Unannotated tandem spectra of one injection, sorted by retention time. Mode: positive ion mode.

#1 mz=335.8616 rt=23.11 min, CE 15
136.931: 30; 141.969: 40; 144.865: 47; 157.064: 39; 169.868: 98; 176.059: 35
185.061: 56; 188.840: 63; 189.863: 26; 194.238: 51; 199.831: 75; 205.158: 26
205.827: 65; 205.845: 33; 206.852: 81; 208.827: 28; 211.848: 26; 217.845: 30
224.908: 100; 234.838: 33; 235.817: 33; 242.844: 25; 245.821: 42; 246.870: 25
248.888: 40; 255.858: 61; 261.855: 28; 268.825: 54; 274.841: 26; 276.797: 26
288.809: 58; 294.849: 51; 295.842: 46

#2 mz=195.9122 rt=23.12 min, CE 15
133.904: 42; 150.964: 53; 152.055: 100; 152.062: 59; 153.069: 83; 155.087: 39
176.900: 62; 178.103: 53

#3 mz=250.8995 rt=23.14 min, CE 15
100.970: 18; 116.934: 45; 118.918: 38; 122.943: 28; 129.903: 18; 132.903: 100
133.913: 53; 134.913: 19; 135.909: 18; 147.902: 21; 149.873: 36; 149.905: 37
151.924: 41; 167.915: 24; 167.924: 19; 173.854: 18; 173.902: 21; 175.870: 44
175.902: 29; 178.903: 37; 184.900: 36; 187.870: 24; 190.153: 38; 194.909: 24
200.920: 26; 212.920: 18; 214.004: 35; 215.917: 24; 233.861: 22

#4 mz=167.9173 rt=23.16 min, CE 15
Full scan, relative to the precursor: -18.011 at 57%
116.933: 42; 138.965: 100; 140.966: 47

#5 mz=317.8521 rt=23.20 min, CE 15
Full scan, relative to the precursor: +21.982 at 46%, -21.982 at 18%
111.979: 49; 114.921: 42; 116.936: 84; 128.894: 33; 142.884: 33; 155.892: 42
162.831: 100; 173.870: 62; 184.883: 53; 195.835: 60; 202.204: 39; 213.100: 65
215.846: 40; 216.835: 33; 227.093: 72; 229.864: 56; 230.841: 49; 232.829: 33
233.148: 35; 234.878: 46; 242.812: 39; 256.838: 40; 270.840: 35; 270.850: 45
281.845: 33; 282.853: 65; 289.962: 63; 296.858: 37; 301.156: 40

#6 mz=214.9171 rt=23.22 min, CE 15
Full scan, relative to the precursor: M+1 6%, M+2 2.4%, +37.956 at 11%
133.910: 37; 140.916: 100; 155.857: 35; 158.929: 60; 167.915: 45; 188.083: 35
200.068: 38

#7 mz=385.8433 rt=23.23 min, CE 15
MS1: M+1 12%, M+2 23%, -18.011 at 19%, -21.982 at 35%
154.894: 56; 184.889: 53; 200.886: 53; 210.842: 56; 211.850: 44; 212.858: 49
224.832: 87; 226.898: 49; 233.863: 84; 239.838: 51; 241.788: 60; 248.808: 40
248.919: 76; 249.799: 53; 254.853: 53; 264.801: 42; 266.800: 42; 268.800: 62
279.832: 44; 283.803: 47; 283.812: 43; 285.805: 56; 289.865: 42; 293.830: 58
300.806: 42; 301.806: 100; 311.266: 44; 311.848: 44; 315.863: 40; 320.871: 80
326.858: 89; 340.833: 42; 350.810: 56; 368.788: 40; 371.799: 60; 371.824: 58

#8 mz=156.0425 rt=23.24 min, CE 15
153.455: 100

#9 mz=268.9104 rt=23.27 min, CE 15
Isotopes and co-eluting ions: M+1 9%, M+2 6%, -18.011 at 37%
116.051: 19; 127.885: 24; 132.904: 87; 139.870: 27; 140.955: 25; 150.903: 23
150.914: 19; 154.864: 19; 156.892: 22; 159.114: 39; 166.044: 22; 171.830: 22
171.853: 26; 171.860: 64; 180.870: 37; 182.919: 22; 187.851: 22; 192.873: 59
195.059: 23; 196.919: 24; 198.933: 33; 204.879: 19; 205.101: 23; 206.876: 80
208.930: 53; 209.878: 29; 210.885: 27; 211.133: 25; 212.195: 25; 212.881: 100
224.916: 24; 226.928: 24; 227.879: 19; 228.891: 22; 230.892: 54; 233.834: 23

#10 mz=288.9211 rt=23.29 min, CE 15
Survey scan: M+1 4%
119.085: 67; 122.957: 67; 129.864: 41; 130.923: 69; 132.055: 40; 132.907: 38
134.057: 69; 139.086: 50; 146.836: 44; 154.894: 38; 168.923: 44; 172.912: 73
174.863: 67; 189.979: 82; 192.088: 40; 193.866: 40; 195.883: 38; 200.845: 42
200.880: 50; 202.876: 46; 206.898: 71; 207.831: 42; 209.872: 98; 210.871: 59
211.883: 56; 212.872: 100; 213.867: 50; 217.863: 88; 227.882: 84; 229.872: 73
232.176: 44; 240.878: 44; 244.819: 48; 255.877: 59; 255.883: 52; 272.852: 57

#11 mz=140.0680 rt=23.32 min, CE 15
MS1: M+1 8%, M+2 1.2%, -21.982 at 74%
104.284: 51; 111.102: 100; 125.144: 32

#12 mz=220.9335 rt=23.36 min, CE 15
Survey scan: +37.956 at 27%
132.904: 69; 152.922: 55; 174.785: 100; 178.091: 66; 209.009: 76; 210.129: 76

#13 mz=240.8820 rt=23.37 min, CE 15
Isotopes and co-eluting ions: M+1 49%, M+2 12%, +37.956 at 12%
138.908: 57; 154.816: 40; 154.902: 40; 172.855: 57; 174.878: 100; 179.877: 43
180.917: 49; 205.879: 57; 210.896: 54

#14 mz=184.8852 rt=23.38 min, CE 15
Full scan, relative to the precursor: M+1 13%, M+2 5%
114.917: 68; 122.994: 65; 132.906: 41; 140.966: 100

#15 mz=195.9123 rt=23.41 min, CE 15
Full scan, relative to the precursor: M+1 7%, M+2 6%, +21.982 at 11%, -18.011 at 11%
120.956: 98; 132.960: 34; 136.893: 43; 138.953: 37; 148.906: 37; 153.916: 63
154.912: 37; 170.915: 100

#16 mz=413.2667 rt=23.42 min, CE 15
136.064: 38; 148.057: 26; 156.891: 43; 190.901: 34; 190.943: 43; 195.883: 27
214.922: 26; 218.878: 30; 224.842: 32; 249.818: 39; 252.799: 26; 264.798: 28
265.810: 100; 266.809: 42; 266.836: 50; 267.815: 31; 268.807: 26; 278.802: 27
279.838: 32; 282.768: 27; 286.859: 38; 287.754: 26; 301.141: 36; 302.140: 49
306.760: 53; 309.165: 38; 311.841: 57; 331.802: 30; 339.772: 53; 345.809: 45
347.408: 42; 353.782: 31; 353.803: 36; 355.801: 68; 394.756: 93; 413.263: 59

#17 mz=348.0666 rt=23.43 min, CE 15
136.061: 87; 136.130: 23; 137.046: 31; 137.144: 21; 144.872: 17; 156.929: 21
166.106: 25; 177.063: 28; 186.840: 16; 192.094: 16; 204.833: 100; 206.896: 18
206.923: 17; 212.868: 26; 221.843: 19; 223.848: 48; 243.855: 16; 245.840: 20
248.828: 53; 249.832: 93; 256.850: 16; 257.824: 16; 266.833: 41; 266.839: 30
267.840: 33; 267.933: 18; 269.852: 20; 274.853: 29; 287.849: 67; 289.848: 46
295.342: 31; 301.843: 17; 302.822: 19; 304.923: 18; 306.859: 32; 309.796: 38

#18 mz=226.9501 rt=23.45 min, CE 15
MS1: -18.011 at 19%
132.901: 40; 132.904: 100; 133.913: 18; 149.905: 46; 149.910: 24; 150.910: 9
150.916: 41; 150.920: 23; 152.903: 19; 156.888: 14; 157.083: 15; 164.134: 21
167.914: 31; 184.886: 17; 192.862: 16; 207.258: 14

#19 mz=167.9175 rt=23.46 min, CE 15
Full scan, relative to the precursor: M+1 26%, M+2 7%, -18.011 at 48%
120.954: 31; 122.956: 100; 126.044: 29; 127.858: 38; 133.905: 35; 150.917: 42

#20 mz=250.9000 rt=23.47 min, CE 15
113.933: 43; 115.054: 44; 115.965: 49; 132.904: 100; 134.903: 49; 148.901: 43
150.913: 62; 151.920: 56; 151.929: 56; 152.908: 36; 152.915: 49; 167.916: 38
170.903: 46; 172.889: 56; 184.889: 49; 186.908: 46; 188.044: 49; 193.912: 97
206.877: 74; 209.073: 49; 245.222: 72

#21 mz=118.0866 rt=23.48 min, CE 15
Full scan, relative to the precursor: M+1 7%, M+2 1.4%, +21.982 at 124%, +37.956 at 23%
118.085: 100

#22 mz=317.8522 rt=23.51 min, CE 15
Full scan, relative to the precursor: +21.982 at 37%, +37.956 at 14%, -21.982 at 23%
115.039: 37; 134.910: 34; 138.952: 39; 156.889: 87; 162.975: 34; 172.884: 22
191.821: 30; 192.842: 30; 192.894: 33; 201.181: 21; 205.884: 48; 206.928: 49
211.886: 24; 212.885: 25; 213.828: 30; 216.832: 21; 217.874: 40; 220.032: 30
220.881: 100; 225.828: 43; 227.884: 27; 231.845: 21; 232.825: 25; 233.840: 22
236.882: 39; 252.831: 22; 254.877: 96; 256.823: 24; 264.873: 33; 274.873: 39
276.860: 30; 276.908: 43; 286.785: 27; 287.856: 28

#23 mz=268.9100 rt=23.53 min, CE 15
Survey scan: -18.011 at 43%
116.910: 24; 122.950: 18; 127.117: 35; 132.903: 26; 138.965: 45; 143.112: 32
156.893: 96; 160.880: 25; 166.864: 26; 171.859: 31; 172.863: 27; 181.952: 18
182.023: 29; 182.932: 19; 189.865: 34; 190.887: 39; 192.870: 100; 201.861: 24
205.867: 38; 206.906: 28; 207.882: 24; 207.896: 49; 208.903: 34; 210.880: 44
210.884: 71; 213.075: 34; 217.861: 21; 224.912: 31; 229.891: 18; 230.879: 42
231.085: 28; 231.970: 20; 233.861: 24; 250.900: 29; 251.177: 18; 255.785: 24

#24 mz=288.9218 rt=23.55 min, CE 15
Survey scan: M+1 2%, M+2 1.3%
116.929: 23; 120.952: 35; 127.865: 23; 136.064: 24; 139.964: 42; 144.867: 29
150.913: 22; 155.087: 34; 158.911: 22; 162.874: 24; 171.859: 58; 172.863: 39
172.874: 22; 178.074: 28; 184.866: 39; 185.115: 25; 187.863: 37; 187.987: 28
190.845: 39; 194.873: 23; 201.886: 33; 210.871: 100; 210.882: 39; 211.873: 57
212.865: 92; 213.886: 24; 218.859: 36; 228.111: 24; 229.871: 34; 230.804: 22
230.834: 25; 235.854: 23; 248.847: 30; 251.869: 30; 254.979: 34; 260.904: 26

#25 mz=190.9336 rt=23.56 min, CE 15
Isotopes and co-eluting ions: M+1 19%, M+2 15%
104.960: 18; 105.957: 21; 107.051: 49; 110.046: 24; 130.167: 14; 131.909: 21
132.903: 100; 132.909: 52; 133.895: 20; 133.905: 32; 135.038: 7; 135.044: 38
135.048: 18; 145.072: 14; 149.107: 51; 150.912: 34; 150.918: 14; 152.904: 19
168.925: 52

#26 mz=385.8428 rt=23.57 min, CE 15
131.053: 34; 180.932: 39; 185.889: 45; 210.863: 34; 212.854: 28; 226.068: 28
229.866: 24; 239.810: 28; 248.822: 27; 250.927: 40; 252.792: 27; 256.854: 24
257.855: 28; 258.815: 30; 264.804: 28; 266.843: 30; 267.970: 24; 274.861: 39
274.969: 27; 287.808: 69; 298.808: 67; 307.855: 100; 309.760: 30; 312.826: 36
322.823: 36; 323.833: 60; 325.818: 30; 326.798: 52; 328.793: 25; 331.928: 30
346.277: 46; 349.023: 31; 349.764: 28; 363.835: 37; 367.836: 28; 370.832: 40

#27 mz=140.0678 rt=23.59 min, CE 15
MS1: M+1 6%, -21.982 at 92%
107.132: 73; 129.171: 73; 135.578: 100

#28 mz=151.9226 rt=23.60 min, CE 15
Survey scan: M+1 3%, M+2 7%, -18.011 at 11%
103.681: 100; 107.960: 73

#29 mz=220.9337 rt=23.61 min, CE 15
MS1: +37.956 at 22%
130.910: 23; 132.902: 85; 133.138: 51; 133.910: 100; 144.918: 22; 149.926: 23
150.911: 26; 151.921: 69; 157.900: 29; 168.922: 28; 169.088: 48; 169.910: 38
178.910: 22; 190.965: 31; 204.833: 45

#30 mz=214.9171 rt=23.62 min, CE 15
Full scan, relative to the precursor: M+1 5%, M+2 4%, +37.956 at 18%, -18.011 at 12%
122.950: 25; 126.911: 14; 130.911: 15; 130.922: 25; 132.905: 100; 133.912: 25
136.903: 27; 149.909: 19; 158.893: 25; 158.930: 21; 162.911: 15; 167.920: 19
180.921: 18; 188.056: 53; 196.897: 55; 199.984: 31; 210.847: 18

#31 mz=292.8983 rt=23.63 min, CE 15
100.933: 32; 120.953: 80; 129.872: 30; 129.883: 28; 134.943: 52; 137.108: 64
140.908: 33; 147.907: 64; 152.964: 38; 156.893: 36; 163.838: 38; 164.919: 39
164.985: 57; 180.894: 26; 185.877: 52; 186.964: 46; 187.874: 28; 188.860: 43
194.868: 26; 204.835: 71; 205.866: 33; 209.871: 45; 209.877: 81; 211.146: 36
211.890: 100; 212.874: 26; 217.861: 39; 219.840: 48; 227.880: 52; 227.887: 31
228.900: 28; 250.839: 31; 255.870: 46; 258.891: 28; 258.899: 28; 262.898: 64

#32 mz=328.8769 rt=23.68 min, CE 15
116.933: 20; 132.903: 35; 135.870: 17; 140.905: 33; 148.113: 47; 149.908: 17
150.017: 22; 159.886: 21; 191.849: 44; 192.970: 29; 200.841: 29; 201.853: 18
208.004: 22; 209.837: 26; 213.860: 21; 214.917: 18; 215.849: 24; 217.845: 38
222.900: 23; 223.847: 21; 232.833: 48; 233.833: 20; 249.833: 55; 249.840: 37
253.838: 30; 267.844: 32; 268.881: 25; 270.845: 50; 271.830: 22; 271.843: 24
287.850: 100; 290.845: 21; 291.830: 29; 304.790: 19; 312.045: 20; 319.748: 19

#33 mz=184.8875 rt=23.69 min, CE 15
138.952: 54; 140.963: 40; 143.972: 65; 156.960: 100

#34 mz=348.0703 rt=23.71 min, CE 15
112.901: 8; 128.894: 10; 133.123: 9; 136.062: 100; 137.065: 20; 139.884: 8
152.070: 22; 183.821: 13; 186.845: 8; 202.842: 23; 204.829: 22; 204.835: 30
205.816: 12; 205.829: 8; 205.835: 19; 206.835: 8; 207.894: 8; 218.850: 21
222.843: 22; 248.823: 8; 249.258: 7; 249.826: 8; 249.840: 17; 250.094: 10
251.826: 9; 254.815: 11; 257.862: 8; 262.827: 8; 266.836: 8; 267.846: 23
269.283: 8; 289.843: 20; 291.314: 8; 306.912: 8; 313.825: 8; 327.779: 10

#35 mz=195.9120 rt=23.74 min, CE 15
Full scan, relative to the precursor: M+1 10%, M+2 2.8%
119.951: 68; 132.129: 100; 132.904: 75; 138.951: 100; 138.967: 100; 140.897: 68
149.906: 50; 166.919: 50

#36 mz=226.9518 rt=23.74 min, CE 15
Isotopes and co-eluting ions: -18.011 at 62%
112.901: 17; 124.029: 10; 128.910: 17; 130.902: 19; 130.914: 12; 132.903: 100
133.905: 14; 148.912: 16; 148.921: 21; 149.905: 39; 149.916: 16; 150.908: 18
150.913: 34; 151.853: 12; 156.890: 32; 157.077: 12; 158.886: 12; 167.917: 24
168.923: 12; 172.827: 10; 191.912: 20; 208.946: 22; 212.090: 20

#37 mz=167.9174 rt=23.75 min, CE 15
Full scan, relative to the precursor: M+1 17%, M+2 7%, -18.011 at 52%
122.970: 54; 140.968: 100; 151.417: 94; 153.006: 54

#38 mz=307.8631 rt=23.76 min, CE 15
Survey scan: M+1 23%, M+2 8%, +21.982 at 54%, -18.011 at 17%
140.893: 6; 149.063: 3; 162.019: 3; 171.856: 4; 185.052: 7; 192.858: 3
192.871: 8; 193.864: 3; 194.872: 3; 196.894: 2; 201.985: 4; 207.870: 4
207.880: 8; 209.873: 100; 210.003: 3; 210.250: 2; 210.881: 13; 211.867: 5
220.888: 4; 224.849: 2; 227.883: 31; 228.033: 2; 228.878: 3; 229.879: 4
242.902: 2; 246.892: 2; 246.904: 3; 250.894: 9; 250.901: 25; 251.903: 3
254.874: 4; 265.138: 4; 265.865: 4; 268.910: 12; 273.780: 4; 279.087: 3

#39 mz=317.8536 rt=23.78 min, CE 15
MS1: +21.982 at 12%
116.932: 23; 117.931: 21; 119.045: 59; 132.906: 100; 133.031: 59; 133.910: 36
134.947: 30; 148.062: 23; 148.907: 23; 161.842: 73; 164.982: 23; 165.986: 21
172.860: 23; 174.881: 31; 178.072: 21; 185.892: 27; 186.961: 34; 190.921: 70
207.879: 30; 209.880: 40; 211.869: 71; 211.878: 26; 220.886: 21; 230.857: 27
232.832: 24; 233.832: 23; 234.838: 23; 236.047: 31; 246.931: 21; 256.811: 31
256.846: 34; 257.842: 21; 258.867: 34; 284.797: 43; 308.772: 40; 311.847: 30

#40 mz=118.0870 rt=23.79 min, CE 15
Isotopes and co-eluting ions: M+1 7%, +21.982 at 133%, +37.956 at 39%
118.087: 100

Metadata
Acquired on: Waters SYNAPT G2-S
